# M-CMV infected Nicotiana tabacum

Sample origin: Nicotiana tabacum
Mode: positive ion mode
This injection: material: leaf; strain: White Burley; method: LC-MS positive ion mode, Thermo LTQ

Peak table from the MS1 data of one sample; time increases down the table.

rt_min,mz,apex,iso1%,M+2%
3.63,476.5,1.6e4,-,-
3.63,444.0,1.4e4,-,-
3.63,700.3,6.8e4,50,-
3.63,841.4,4.9e4,-,-
3.63,137.1,2.6e4,-,-
3.63,311.2,1.9e4,-,-
3.64,241.2,2.8e4,-,-
3.64,207.1,2.1e4,-,-
3.64,722.4,1.5e4,-,-
3.65,225.1,7.1e4,-,-
3.65,415.1,5.1e4,-,-
3.65,343.3,2.7e4,-,-
3.65,420.3,2.6e4,-,-
3.65,300.3,2.5e4,-,-
3.65,239.2,2.2e4,-,-
3.65,257.2,1.4e4,-,-
3.65,354.3,1.4e4,-,-
3.66,124.0,5.8e4,-,-
3.66,327.3,3.5e4,-,-
3.66,299.2,2.6e4,-,-
3.66,344.3,2.0e4,-,-
3.66,130.1,1.6e4,-,-
3.66,265.2,1.6e4,-,-
3.66,248.1,1.4e4,-,-
3.66,710.7,1.3e4,60,-
3.66,386.3,1.3e4,-,-
3.67,84.0,5.1e4,-,-
3.67,85.1,2.9e4,-,-
3.67,260.2,2.5e4,-,-
3.67,144.1,1.6e4,-,-
3.67,750.2,1.6e4,-,-
3.67,460.5,1.4e4,-,-
3.67,310.2,1.3e4,-,-
3.67,264.1,4.6e4,-,-
3.67,98.8,3.5e4,-,-
3.67,114.0,2.0e4,-,-
3.68,116.0,5.1e4,-,-
3.68,485.4,4.9e4,35,-
3.68,406.2,3.0e4,-,-
3.68,388.1,2.6e4,-,-
3.68,480.3,2.6e4,-,-
3.68,269.2,2.6e4,-,-
3.68,541.4,2.5e4,-,-
3.68,411.4,2.4e4,-,-
3.68,839.5,2.4e4,70,-
3.68,350.3,2.0e4,-,-
3.68,334.3,2.0e4,-,-
3.68,325.4,1.9e4,-,-
3.68,271.2,1.7e4,-,-
3.68,294.1,1.6e4,-,-
3.68,333.3,1.6e4,-,-
3.68,359.4,1.3e4,-,-
3.68,501.4,1.3e4,-,-
3.68,491.8,1.3e4,-,-
3.69,823.3,6.2e4,46,21
3.69,82.4,2.1e4,-,-
3.69,845.5,1.9e4,-,-
3.69,478.4,1.7e4,-,-
3.69,455.4,1.4e4,-,-
3.70,295.5,6.8e4,-,-
3.70,364.3,5.8e4,-,-
3.70,378.2,5.0e4,-,-
3.70,230.2,1.7e4,-,-
3.70,383.4,1.7e4,-,-
3.70,377.3,1.7e4,-,-
3.70,441.1,1.5e4,45,-
3.70,410.3,1.4e4,-,-
3.70,88.1,4.2e4,-,-
3.70,686.4,2.6e4,22,-
3.70,145.1,2.2e4,-,-
3.70,534.3,2.1e4,-,-
3.70,148.0,1.9e4,-,-
3.70,286.5,1.9e4,-,-
3.70,138.1,1.4e4,-,-
3.70,273.2,1.3e4,-,-
3.71,276.1,1.6e4,-,-
3.72,218.1,4.9e4,-,-
3.72,162.1,2.8e4,-,-
3.72,469.4,2.0e4,-,-
3.72,514.3,1.7e4,-,-
3.72,468.5,3.3e4,-,-
3.72,274.1,1.4e4,-,-
3.73,256.2,1.6e4,-,-
3.74,453.4,1.4e4,-,-
3.75,370.5,5.0e4,-,-
3.75,387.2,3.7e4,-,-
3.75,517.3,1.8e4,-,-
3.75,762.9,1.8e4,-,-
3.75,146.1,1.7e4,-,-
3.75,365.2,2.6e4,-,-
3.75,272.1,2.3e4,-,-
3.75,360.2,2.0e4,-,-
3.75,472.3,1.9e4,-,-
3.75,455.4,1.7e4,-,-
3.75,402.3,1.4e4,-,-
3.75,470.4,1.3e4,-,-
3.76,270.1,2.6e4,-,-
3.76,471.6,2.1e4,-,-
3.76,350.5,1.7e4,-,-
3.76,477.5,1.6e4,-,-
